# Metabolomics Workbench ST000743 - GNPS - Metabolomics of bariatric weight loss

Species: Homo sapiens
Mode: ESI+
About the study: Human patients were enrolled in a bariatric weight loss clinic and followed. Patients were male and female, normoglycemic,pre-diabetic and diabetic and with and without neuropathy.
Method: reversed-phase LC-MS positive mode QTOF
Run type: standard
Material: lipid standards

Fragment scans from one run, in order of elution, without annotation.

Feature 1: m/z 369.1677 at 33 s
mz	relative abundance
59.061	3
77.040	10
79.056	8
88.112	4
89.116	25
105.070	100
119.085	6
123.080	11
157.102	7
185.102	11
266.984	19
301.135	33
352.253	17

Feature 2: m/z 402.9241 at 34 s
mz	relative abundance
119.046	52
236.933	61
276.965	53
280.935	66
283.131	13
324.869	100
387.187	94

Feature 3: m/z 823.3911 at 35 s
mz	relative abundance
409.163	27
437.194	100

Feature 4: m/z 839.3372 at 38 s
mz	relative abundance
425.138	29
453.167	100
839.344	25

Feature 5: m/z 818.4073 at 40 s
mz	relative abundance
119.085	10
135.080	2
281.139	4
387.180	27
404.206	16
415.211	100
432.237	62
818.411	41

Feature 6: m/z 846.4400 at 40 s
mz	relative abundance
119.086	9
135.081	2
281.139	5
415.212	100
432.239	54
846.439	38

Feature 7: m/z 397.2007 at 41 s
mz	relative abundance
59.065	2
88.112	1
91.054	4
118.127	7
119.026	3
119.047	2
119.086	62
128.951	2
133.062	5
199.113	2
216.944	5
256.972	4
263.119	4
263.130	3
336.974	4
336.986	7
397.205	100

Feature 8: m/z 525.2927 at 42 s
mz	relative abundance
111.060	2
111.093	69
119.084	4
139.123	2
301.141	10
307.175	1
409.160	1
415.210	8
415.234	3
420.892	1
437.173	1
464.864	3
465.211	2
490.201	3
525.297	100

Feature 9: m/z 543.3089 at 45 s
mz	relative abundance
59.067	2
87.056	11
128.116	3
129.102	72
129.137	2
157.134	3
265.152	2
409.171	5
437.194	64
480.821	3
480.912	9
482.948	10
508.436	3
526.281	3
526.347	2
543.305	100

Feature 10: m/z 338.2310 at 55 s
mz	relative abundance
59.062	100
60.065	16
60.083	14
88.114	3
149.024	7
195.128	2
199.155	3
233.151	2
256.968	3
279.097	3
279.156	6
280.096	6
296.943	2
296.962	4
303.210	2
303.230	3
320.232	3
321.156	6
321.192	3
321.233	2
321.258	8

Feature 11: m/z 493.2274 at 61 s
mz	relative abundance
59.063	15
60.074	1
102.129	1
103.091	1
214.952	3
215.127	5
249.108	2
335.121	2
364.183	3
364.191	2
369.155	1
370.833	1
372.923	2
388.911	2
392.172	1
411.142	1
430.910	2
432.845	1
432.976	2
433.147	1
448.956	2
449.014	7
451.150	1
474.959	3
476.283	2
476.303	1
476.331	4
493.227	100

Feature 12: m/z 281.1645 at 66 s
mz	relative abundance
121.028	4
122.031	2
123.033	3
149.023	56
150.026	82
151.028	100
205.084	5
206.089	7
207.090	19
281.165	37

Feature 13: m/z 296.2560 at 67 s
mz	relative abundance
121.028	3
149.023	100
205.085	18
279.159	21
296.257	14

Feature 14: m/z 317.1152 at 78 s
mz	relative abundance
59.066	2
88.115	5
98.977	6
102.129	3
174.130	4
196.935	2
216.949	4
256.262	10
256.967	66
257.241	5
282.222	4
282.245	2
298.906	6
317.117	100

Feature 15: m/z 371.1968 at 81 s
mz	relative abundance
59.063	80
73.050	4
88.113	4
111.042	5
129.054	15
147.065	5
166.951	6
241.178	5
250.971	4
259.191	6
266.999	27
268.258	8
268.980	19
310.953	4
311.014	4
326.933	3
353.226	3
353.291	4
354.144	4
354.246	4
354.290	5
354.342	4
354.358	5
354.371	5
355.074	28
355.218	4
356.220	5
371.198	100

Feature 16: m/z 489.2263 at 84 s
mz	relative abundance
105.070	32
119.051	4
121.066	1
211.112	1
229.088	1
249.106	8
293.107	4
301.142	3
317.108	2
348.842	2
366.971	2
369.105	1
369.171	13
383.144	4
429.228	2
444.902	2
470.874	1
472.313	2
489.227	100

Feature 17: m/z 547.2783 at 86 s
mz	relative abundance
59.063	11
89.059	1
133.087	1
248.205	1
269.202	1
291.238	1
292.231	1
335.254	1
336.262	1
403.228	1
404.231	2
529.352	1
530.258	1
530.282	1
530.374	11
530.422	1
545.539	2
547.279	100

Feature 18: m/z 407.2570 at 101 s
mz	relative abundance
59.064	3
85.103	2
87.055	4
98.984	3
129.054	4
129.101	15
155.010	29
207.036	2
208.031	2
222.880	4
224.062	3
253.248	9
265.009	2
280.902	6
282.057	5
286.932	2
301.142	13
302.935	4
338.967	3
344.904	2
346.977	3
347.095	3
362.914	2
362.969	4
362.988	2
390.107	2
390.286	3
407.258	100

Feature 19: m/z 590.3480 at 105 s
mz	relative abundance
88.113	19
89.060	1
146.982	1
165.093	1
177.115	1
247.207	1
291.232	2
312.258	1
327.293	1
359.207	1
427.307	2
441.323	1
447.263	1
473.264	4
486.209	1
487.215	1
493.428	1
510.452	1
527.898	1
529.376	1
532.334	9
555.323	1
573.283	1
573.398	5
590.346	100

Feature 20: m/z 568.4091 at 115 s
mz	relative abundance
104.107	2
184.073	13
492.344	8
510.355	100
568.408	15

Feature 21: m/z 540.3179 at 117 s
mz	relative abundance
104.108	10
162.945	2
203.000	3
203.017	1
261.119	1
262.082	3
281.046	1
309.204	3
402.041	1
433.207	3
473.269	4
481.289	1
488.751	2
489.241	1
523.412	2
532.322	4
532.350	12
538.608	6
540.320	100

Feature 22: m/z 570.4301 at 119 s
mz	relative abundance
104.107	2
184.073	6
185.076	3
494.350	5
511.359	18
512.362	100
540.320	10

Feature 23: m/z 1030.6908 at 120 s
mz	relative abundance
104.107	1
510.355	4
532.336	3
776.008	1
1019.702	17
1027.397	1
1030.685	100

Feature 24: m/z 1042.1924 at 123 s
mz	relative abundance
104.107	3
473.264	25
474.265	8
532.336	100
533.339	50
1042.189	62

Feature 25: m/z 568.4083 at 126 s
mz	relative abundance
184.072	10
492.345	6
510.356	100
568.405	20

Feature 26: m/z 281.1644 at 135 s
mz	relative abundance
121.029	3
122.034	3
123.033	3
123.041	3
149.023	52
150.026	78
151.028	100
205.086	3
206.088	10
207.091	21
281.164	23

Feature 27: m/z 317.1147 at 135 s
mz	relative abundance
98.975	6
128.950	3
174.089	2
194.926	2
196.923	2
256.964	46
257.246	4
257.960	5
282.252	5
317.116	100

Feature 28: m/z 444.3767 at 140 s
mz	relative abundance
59.062	26
85.066	1
88.112	6
102.129	2
167.106	2
185.110	6
185.123	14
297.250	3
315.247	14
329.294	5
340.013	7
409.225	4
409.267	6
409.330	7
427.275	2
427.365	6
427.378	11
444.378	100

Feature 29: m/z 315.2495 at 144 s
mz	relative abundance
59.062	56
69.072	9
88.114	41
91.055	27
92.059	16
98.975	15
121.098	30
139.111	39
149.025	12
149.064	6
150.028	26
151.028	14
158.994	6
159.116	8
172.097	19
185.116	100
194.962	23
214.114	9
241.181	61
242.190	65
254.975	11
255.246	7
256.964	24
259.196	7
280.236	14
296.957	27
298.245	55
298.285	29

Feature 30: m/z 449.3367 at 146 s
mz	relative abundance
59.062	54
171.144	4
386.973	2
449.339	100

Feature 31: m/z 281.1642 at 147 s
mz	relative abundance
121.027	5
122.030	3
123.034	3
149.023	46
150.026	58
151.028	100
205.080	3
206.086	8
207.093	13
281.166	17

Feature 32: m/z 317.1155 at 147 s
mz	relative abundance
88.113	8
98.977	10
128.952	2
198.989	5
254.246	2
256.964	50
257.097	6
257.973	5
261.108	2
282.263	5
317.113	100

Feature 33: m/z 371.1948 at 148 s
mz	relative abundance
55.055	3
59.063	100
88.113	4
88.121	3
129.056	28
137.060	3
166.953	16
234.925	3
259.191	12
268.972	19
268.984	10
311.001	6
311.039	5
313.122	3
326.923	3
327.001	5
353.279	5
354.344	6
354.376	12
355.209	9
371.191	63

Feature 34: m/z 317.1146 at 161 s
mz	relative abundance
57.069	1
59.065	2
88.113	2
98.975	4
102.086	1
102.126	1
128.960	1
196.917	3
210.988	1
214.963	2
228.986	1
234.049	1
239.014	1
256.964	33
257.055	3
257.133	1
257.252	3
258.121	1
264.240	1
274.974	5
282.246	4
298.952	2
299.211	1
299.254	1
300.130	2
300.267	2
300.282	1
317.114	100

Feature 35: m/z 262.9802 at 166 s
mz	relative abundance
59.067	2
82.998	15
98.978	5
101.010	18
101.951	2
104.993	40
121.026	3
132.133	7
139.034	2
140.082	2
143.020	18
143.055	25
161.029	2
161.064	3
162.005	10
180.975	8
181.004	3
202.948	3
203.035	12
203.076	16
203.110	39
204.943	7
220.975	3
244.933	3
244.981	3
245.105	2
246.139	6
262.982	100

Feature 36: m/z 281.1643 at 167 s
mz	relative abundance
121.029	4
122.033	3
123.033	3
149.023	57
150.026	88
151.028	100
205.086	5
206.090	9
207.090	17
281.165	34

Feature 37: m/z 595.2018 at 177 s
mz	relative abundance
59.063	19
256.963	1
317.115	9
317.214	1
535.118	2
595.203	100

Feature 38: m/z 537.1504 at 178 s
mz	relative abundance
73.050	6
207.028	4
223.058	13
267.001	29
281.052	26
282.058	9
297.088	3
312.940	3
341.014	5
355.068	57
371.101	100
372.957	5
414.892	3
416.030	5
416.849	3
430.975	4
432.948	8
458.826	7
474.828	4
474.896	6
476.828	7
477.001	8
483.897	7
496.291	5
504.089	5
518.849	8
519.140	6
520.129	10

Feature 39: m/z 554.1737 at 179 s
mz	relative abundance
207.031	7
223.063	23
266.999	15
281.051	18
297.083	6
341.020	3
355.070	63
371.102	100
429.090	2
445.121	3
519.138	5
537.150	10
554.177	31

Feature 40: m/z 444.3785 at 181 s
mz	relative abundance
57.076	1
59.063	26
88.113	3
100.114	1
102.124	2
139.112	2
155.003	2
166.085	3
185.116	10
263.218	1
297.242	3
301.138	5
302.140	1
310.197	3
315.180	2
315.257	3
329.300	2
339.008	5
386.329	5
409.261	4
409.312	1
409.336	1
427.224	2
427.267	1
427.365	5
427.382	12
427.414	1
444.381	100

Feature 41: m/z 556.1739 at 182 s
mz	relative abundance
207.033	5
209.029	3
223.063	18
224.064	7
225.062	14
266.998	9
267.997	5
268.996	13
281.051	11
282.052	5
283.047	13
297.083	4
299.076	3
341.015	2
343.016	4
355.071	23
356.072	15
357.069	61
371.102	28
371.226	2
372.101	21
373.099	100
431.093	3
447.109	4
521.137	6
539.148	17
556.175	49

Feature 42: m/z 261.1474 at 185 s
mz	relative abundance
71.954	4
88.113	4
98.975	100
99.980	29
123.093	5
132.062	5
140.000	27
141.003	23
141.039	4
141.051	4
158.995	44
159.032	29
160.002	22
160.012	4
160.036	19
162.111	4
166.087	4
184.102	4
200.021	5
200.058	23
201.026	3
201.062	35
219.089	3
220.108	3
226.173	11
226.183	3
243.178	15
244.124	9

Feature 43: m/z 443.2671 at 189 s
mz	relative abundance
309.210	90
327.221	3
383.246	13
443.267	100

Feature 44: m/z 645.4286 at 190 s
mz	relative abundance
301.141	100
367.281	12
645.434	26

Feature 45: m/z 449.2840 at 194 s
mz	relative abundance
59.063	100
104.992	8
315.229	6
367.281	92
389.266	25
449.286	43

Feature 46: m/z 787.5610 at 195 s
mz	relative abundance
309.212	15
383.250	6
401.260	5
443.268	71
475.292	2
635.492	5
653.499	4
653.523	2
727.534	30
787.559	100

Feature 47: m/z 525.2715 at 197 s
mz	relative abundance
213.002	5
391.212	17
405.227	3
405.237	2
443.246	3
465.165	4
465.247	100
490.206	3
508.073	2
525.274	63

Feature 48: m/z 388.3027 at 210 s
mz	relative abundance
71.087	2
101.060	6
111.044	12
129.054	41
147.065	12
241.179	13
259.190	18
309.279	4
328.087	3
371.228	14
371.315	100
388.305	11

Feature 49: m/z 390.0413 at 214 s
mz	relative abundance
71.087	22
88.115	34
129.052	47
149.021	96
150.028	25
167.033	24
263.230	29
267.001	29
279.161	38
327.940	37
337.284	28
345.913	38
348.974	35
349.046	47
349.069	64
355.063	48
355.086	21
355.200	24
355.251	57
355.270	26
355.288	100
371.900	44
372.318	41
373.186	54
373.243	24
373.296	51
373.312	73
373.330	49

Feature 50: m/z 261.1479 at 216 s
mz	relative abundance
54.994	5
83.000	11
98.976	100
99.979	24
140.001	40
141.004	24
141.043	6
154.919	3
158.994	20
159.011	5
159.023	5
159.033	16
160.000	31
160.037	55
200.057	7
201.025	8
201.032	7
201.052	13
201.073	15
220.058	11
220.108	17
243.119	14
244.080	2
244.163	18

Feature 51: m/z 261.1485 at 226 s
mz	relative abundance
54.988	9
98.975	100
99.978	33
136.916	4
140.002	37
140.017	7
141.003	36
141.037	4
158.997	41
159.031	20
159.038	8
160.003	26
160.038	26
177.004	3
200.060	13
200.940	7
201.007	5
201.028	3
201.041	5
201.061	17
208.169	7
219.094	12
220.053	9
226.115	5
243.099	4
244.121	25
244.143	11
244.166	5
